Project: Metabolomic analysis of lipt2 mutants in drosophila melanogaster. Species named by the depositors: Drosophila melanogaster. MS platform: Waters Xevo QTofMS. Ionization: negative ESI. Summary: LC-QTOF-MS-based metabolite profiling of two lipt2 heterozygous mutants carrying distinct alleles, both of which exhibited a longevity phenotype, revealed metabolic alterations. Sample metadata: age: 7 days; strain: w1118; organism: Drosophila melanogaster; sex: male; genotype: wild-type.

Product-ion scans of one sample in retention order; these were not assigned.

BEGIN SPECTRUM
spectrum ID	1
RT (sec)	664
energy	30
50.340 = 10
59.014 = 100
59.540 = 10
81.197 = 10
92.928 = 14
93.046 = 10
101.026 = 10
102.966 = 14
105.369 = 10
112.988 = 43
118.974 = 10
119.035 = 14
132.870 = 10
138.013 = 10
138.855 = 10
141.026 = 10
156.098 = 10
156.980 = 19
157.412 = 10
168.983 = 14
172.841 = 10
217.018 = 24
END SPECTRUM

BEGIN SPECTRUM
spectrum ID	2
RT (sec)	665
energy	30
59.010 = 100
78.959 = 10
92.933 = 10
99.000 = 10
100.041 = 10
102.960 = 20
104.963 = 10
107.988 = 10
111.076 = 16
112.984 = 45
113.908 = 10
120.044 = 16
125.997 = 10
127.003 = 15
136.842 = 10
141.020 = 20
156.984 = 15
157.917 = 10
158.998 = 10
168.984 = 20
217.018 = 20
233.089 = 15
END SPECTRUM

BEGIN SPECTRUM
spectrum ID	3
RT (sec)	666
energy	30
59.014 = 100
78.958 = 18
92.024 = 12
92.933 = 12
94.928 = 18
102.951 = 24
111.214 = 12
112.990 = 12
126.994 = 12
129.988 = 12
137.050 = 12
141.014 = 35
150.536 = 12
156.976 = 29
158.921 = 18
158.996 = 24
168.996 = 12
172.938 = 12
173.022 = 24
174.988 = 29
217.002 = 53
866.123 = 18
END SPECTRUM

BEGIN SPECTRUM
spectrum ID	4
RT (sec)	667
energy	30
59.014 = 100
87.864 = 11
94.925 = 26
96.961 = 11
102.943 = 11
104.947 = 11
109.059 = 11
112.986 = 63
119.031 = 16
127.003 = 11
141.011 = 11
156.106 = 16
156.973 = 26
158.931 = 11
168.103 = 11
168.990 = 16
173.005 = 11
174.987 = 11
178.933 = 11
180.975 = 11
185.117 = 11
217.010 = 26
END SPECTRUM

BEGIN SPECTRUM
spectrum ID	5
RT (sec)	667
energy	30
59.014 = 100
87.037 = 9
88.985 = 9
89.023 = 14
91.042 = 9
92.924 = 9
93.040 = 9
102.953 = 14
103.014 = 9
110.994 = 9
112.986 = 45
116.980 = 9
119.045 = 14
121.974 = 14
127.002 = 23
141.016 = 23
156.976 = 14
168.988 = 18
202.990 = 18
217.011 = 27
223.008 = 14
408.019 = 14
END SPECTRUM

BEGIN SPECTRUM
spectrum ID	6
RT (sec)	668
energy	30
59.014 = 100
59.770 = 12
75.004 = 12
91.039 = 37
92.927 = 12
94.924 = 12
96.970 = 12
102.961 = 19
112.988 = 44
116.961 = 19
125.056 = 12
126.995 = 19
127.070 = 12
141.023 = 25
157.000 = 19
173.011 = 19
174.993 = 36
217.006 = 19
248.976 = 19
249.054 = 19
341.120 = 31
766.097 = 19
END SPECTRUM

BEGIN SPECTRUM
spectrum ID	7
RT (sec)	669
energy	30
59.011 = 100
91.041 = 18
92.052 = 9
92.928 = 14
102.959 = 23
104.951 = 23
108.989 = 9
112.981 = 45
114.997 = 9
119.033 = 9
127.004 = 14
129.082 = 9
141.027 = 9
150.552 = 9
155.960 = 9
156.975 = 23
202.984 = 18
217.002 = 23
249.071 = 41
250.082 = 23
341.118 = 27
360.960 = 14
END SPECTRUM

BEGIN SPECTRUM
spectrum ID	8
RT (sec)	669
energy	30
51.870 = 10
56.729 = 10
59.016 = 100
78.956 = 10
91.034 = 29
96.971 = 14
99.047 = 10
102.951 = 43
112.984 = 33
123.997 = 10
127.950 = 10
141.023 = 14
141.051 = 14
156.122 = 19
156.983 = 19
173.017 = 14
174.989 = 14
216.999 = 14
249.076 = 52
341.114 = 33
342.121 = 24
414.930 = 14
END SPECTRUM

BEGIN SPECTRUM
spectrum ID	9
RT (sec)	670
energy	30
59.014 = 100
71.012 = 9
78.965 = 9
85.073 = 9
91.037 = 28
102.959 = 23
102.991 = 9
103.972 = 9
104.950 = 9
112.981 = 33
127.004 = 14
143.019 = 14
173.021 = 14
174.999 = 14
190.051 = 19
202.991 = 19
217.002 = 14
249.084 = 61
341.118 = 28
342.127 = 14
433.194 = 14
808.107 = 14
END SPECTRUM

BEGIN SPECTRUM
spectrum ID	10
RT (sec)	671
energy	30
59.014 = 100
60.015 = 12
68.994 = 12
70.866 = 12
73.030 = 12
87.046 = 18
91.042 = 59
96.968 = 18
102.956 = 53
103.004 = 12
112.986 = 59
119.039 = 12
141.018 = 24
156.120 = 18
156.992 = 24
164.927 = 18
173.000 = 18
174.993 = 35
180.155 = 18
216.987 = 18
249.071 = 24
469.128 = 18
END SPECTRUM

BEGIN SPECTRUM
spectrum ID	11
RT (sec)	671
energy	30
59.013 = 100
68.994 = 11
78.956 = 16
87.025 = 11
87.045 = 13
91.037 = 22
92.933 = 16
96.968 = 33
100.815 = 11
102.958 = 22
104.955 = 16
112.983 = 43
125.061 = 16
129.976 = 16
156.098 = 16
168.988 = 16
173.016 = 22
174.984 = 22
217.005 = 27
249.063 = 60
341.107 = 38
808.110 = 22
END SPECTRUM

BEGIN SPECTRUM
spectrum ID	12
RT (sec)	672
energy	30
59.014 = 100
78.959 = 23
91.042 = 15
96.967 = 38
98.678 = 8
101.034 = 12
102.956 = 23
104.963 = 8
112.986 = 27
117.863 = 8
134.836 = 8
141.015 = 12
143.013 = 8
144.614 = 8
156.104 = 12
156.973 = 12
158.983 = 8
173.009 = 8
249.058 = 22
808.149 = 19
830.124 = 12
868.033 = 12
END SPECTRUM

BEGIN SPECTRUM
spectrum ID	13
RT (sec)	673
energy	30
59.013 = 100
68.994 = 12
78.955 = 12
96.964 = 16
97.057 = 12
102.953 = 20
112.987 = 20
113.027 = 9
119.034 = 16
126.991 = 12
156.098 = 16
156.986 = 16
173.010 = 16
216.993 = 20
249.082 = 16
308.988 = 12
341.106 = 16
407.998 = 12
808.130 = 28
809.131 = 32
810.109 = 20
811.108 = 20
END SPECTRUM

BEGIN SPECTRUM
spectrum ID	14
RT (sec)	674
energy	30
59.013 = 64
78.953 = 14
92.915 = 9
93.830 = 9
96.976 = 35
102.962 = 23
112.976 = 27
119.039 = 9
120.263 = 9
127.003 = 14
141.018 = 23
156.983 = 14
158.995 = 14
180.977 = 14
212.018 = 14
217.005 = 23
249.067 = 14
433.147 = 14
808.115 = 100
809.137 = 55
810.152 = 14
830.126 = 23
END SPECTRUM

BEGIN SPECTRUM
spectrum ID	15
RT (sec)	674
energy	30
59.013 = 99
59.234 = 8
78.962 = 8
87.004 = 8
96.972 = 15
100.075 = 8
102.946 = 12
105.614 = 8
108.094 = 8
112.983 = 11
113.989 = 8
114.037 = 8
156.986 = 23
217.002 = 23
249.070 = 11
341.104 = 15
408.010 = 15
425.998 = 11
808.141 = 100
809.156 = 23
846.069 = 11
852.810 = 11
END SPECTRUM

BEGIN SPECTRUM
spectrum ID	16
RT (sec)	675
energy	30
59.014 = 66
78.773 = 6
92.934 = 9
98.972 = 6
102.956 = 11
112.982 = 28
129.968 = 9
134.964 = 6
141.014 = 13
148.590 = 6
156.968 = 9
157.002 = 9
164.937 = 6
173.021 = 17
341.126 = 14
408.018 = 11
808.121 = 100
809.040 = 6
809.150 = 11
830.136 = 17
846.071 = 9
868.043 = 14
END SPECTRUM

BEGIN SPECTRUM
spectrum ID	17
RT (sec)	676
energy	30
50.394 = 8
53.861 = 8
59.013 = 100
59.550 = 8
72.989 = 8
78.959 = 12
92.932 = 12
96.969 = 21
102.956 = 12
104.950 = 21
112.983 = 38
119.039 = 8
120.062 = 8
126.996 = 17
127.034 = 8
141.015 = 17
156.990 = 12
173.025 = 12
249.064 = 12
808.117 = 50
809.109 = 17
810.111 = 12
END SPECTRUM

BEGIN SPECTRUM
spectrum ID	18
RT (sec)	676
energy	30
59.015 = 100
61.096 = 10
62.684 = 10
73.625 = 10
79.563 = 10
92.927 = 10
94.917 = 15
112.987 = 39
196.055 = 15
216.999 = 24
558.919 = 15
808.140 = 39
809.144 = 15
878.394 = 29
878.915 = 15
879.417 = 15
887.396 = 63
887.921 = 48
888.384 = 26
888.880 = 15
889.416 = 15
898.382 = 19
END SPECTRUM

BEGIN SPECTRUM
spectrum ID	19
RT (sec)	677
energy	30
59.012 = 34
112.988 = 26
119.042 = 11
129.979 = 8
156.975 = 11
184.100 = 8
441.197 = 13
808.123 = 16
809.051 = 8
810.156 = 8
878.416 = 37
878.904 = 37
879.410 = 16
887.408 = 100
887.916 = 74
888.406 = 67
888.933 = 16
889.862 = 8
898.414 = 13
898.915 = 16
899.421 = 8
906.390 = 8
END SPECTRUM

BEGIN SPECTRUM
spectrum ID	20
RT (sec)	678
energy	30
59.014 = 29
91.042 = 10
92.932 = 10
102.958 = 15
112.994 = 10
126.993 = 10
141.021 = 8
203.002 = 8
216.999 = 10
341.128 = 10
808.101 = 13
878.410 = 21
878.877 = 25
879.421 = 10
879.908 = 8
887.399 = 100
887.902 = 72
888.416 = 37
888.926 = 13
889.389 = 15
906.365 = 12
906.898 = 10
END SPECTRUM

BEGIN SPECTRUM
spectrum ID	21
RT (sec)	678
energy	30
59.013 = 49
85.023 = 8
91.055 = 8
102.953 = 8
112.983 = 12
116.989 = 8
127.027 = 8
156.977 = 15
173.009 = 8
217.011 = 12
249.067 = 9
341.138 = 12
878.389 = 20
878.889 = 22
879.386 = 12
887.407 = 100
887.900 = 85
888.403 = 45
888.903 = 16
891.825 = 12
898.397 = 20
899.411 = 10
END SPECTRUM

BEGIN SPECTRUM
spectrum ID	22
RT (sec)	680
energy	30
59.014 = 100
88.767 = 9
92.927 = 18
94.511 = 9
102.958 = 36
112.991 = 32
116.176 = 9
119.037 = 14
141.012 = 18
156.991 = 18
159.108 = 23
173.006 = 23
174.992 = 18
216.994 = 23
322.973 = 14
368.233 = 14
878.406 = 14
878.871 = 27
887.413 = 50
887.909 = 64
888.415 = 55
898.382 = 14
END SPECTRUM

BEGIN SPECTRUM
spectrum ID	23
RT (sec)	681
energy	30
59.014 = 100
60.016 = 8
68.053 = 8
92.929 = 19
98.963 = 8
102.955 = 28
104.954 = 8
112.986 = 28
126.079 = 8
141.014 = 24
156.991 = 11
157.022 = 8
158.109 = 12
159.113 = 12
168.995 = 12
217.003 = 24
878.891 = 12
879.418 = 16
887.412 = 51
887.902 = 67
888.417 = 16
898.936 = 12
END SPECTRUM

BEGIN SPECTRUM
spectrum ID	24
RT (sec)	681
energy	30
54.300 = 13
56.730 = 13
58.928 = 13
59.015 = 100
67.461 = 13
67.765 = 13
68.997 = 13
87.047 = 13
102.954 = 20
112.984 = 60
126.999 = 33
141.014 = 27
154.058 = 20
156.978 = 27
159.105 = 54
174.994 = 33
217.012 = 20
227.075 = 20
490.941 = 20
887.395 = 67
887.921 = 40
888.370 = 20
END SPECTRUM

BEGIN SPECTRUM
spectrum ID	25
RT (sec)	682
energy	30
59.012 = 100
71.903 = 11
73.031 = 11
78.957 = 11
86.058 = 11
91.442 = 11
91.837 = 11
92.932 = 16
94.927 = 16
98.969 = 11
100.066 = 11
112.985 = 70
126.999 = 54
141.013 = 22
173.011 = 16
178.951 = 16
217.015 = 22
227.101 = 16
878.883 = 22
887.456 = 22
887.908 = 22
888.407 = 16
END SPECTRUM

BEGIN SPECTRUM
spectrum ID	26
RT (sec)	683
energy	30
59.014 = 100
76.556 = 10
92.936 = 10
92.983 = 10
94.924 = 14
102.955 = 38
111.084 = 10
112.990 = 14
119.031 = 14
127.007 = 29
141.010 = 14
142.970 = 19
146.976 = 14
155.076 = 14
156.979 = 19
158.933 = 14
159.106 = 24
168.449 = 14
174.991 = 14
217.012 = 14
887.422 = 14
888.418 = 14
END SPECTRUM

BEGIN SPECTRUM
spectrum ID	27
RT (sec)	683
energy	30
52.209 = 8
59.015 = 100
71.047 = 12
92.931 = 11
100.934 = 8
102.039 = 8
102.955 = 29
103.327 = 8
104.957 = 12
110.018 = 8
112.984 = 21
114.984 = 8
116.985 = 8
125.024 = 8
126.997 = 25
135.466 = 8
156.975 = 17
168.984 = 8
173.007 = 12
174.967 = 8
179.049 = 8
182.960 = 8
END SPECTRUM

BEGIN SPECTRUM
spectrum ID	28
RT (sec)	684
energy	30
59.013 = 100
71.013 = 11
74.027 = 17
85.067 = 11
89.021 = 11
94.924 = 11
97.058 = 11
101.262 = 11
102.958 = 17
112.986 = 61
124.069 = 11
124.847 = 11
125.052 = 11
127.002 = 39
127.271 = 11
129.974 = 11
135.061 = 11
137.043 = 11
141.017 = 33
142.465 = 11
188.974 = 17
217.004 = 22
END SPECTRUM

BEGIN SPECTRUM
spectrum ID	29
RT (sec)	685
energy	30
59.014 = 100
65.368 = 12
77.870 = 12
78.957 = 12
79.221 = 12
85.059 = 12
87.057 = 18
90.994 = 12
96.970 = 18
101.553 = 12
102.954 = 18
112.987 = 83
116.977 = 18
126.994 = 29
134.046 = 18
141.015 = 41
149.070 = 18
156.984 = 35
188.980 = 24
217.005 = 18
248.953 = 18
986.785 = 18
END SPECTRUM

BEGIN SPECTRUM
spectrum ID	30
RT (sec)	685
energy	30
58.469 = 10
59.013 = 100
59.521 = 10
89.018 = 10
100.041 = 10
102.954 = 20
109.072 = 10
112.988 = 74
122.928 = 10
124.076 = 10
126.999 = 35
141.015 = 45
156.985 = 20
160.968 = 10
173.021 = 24
176.993 = 10
180.967 = 10
202.979 = 20
217.005 = 15
289.121 = 15
296.896 = 15
416.840 = 15
END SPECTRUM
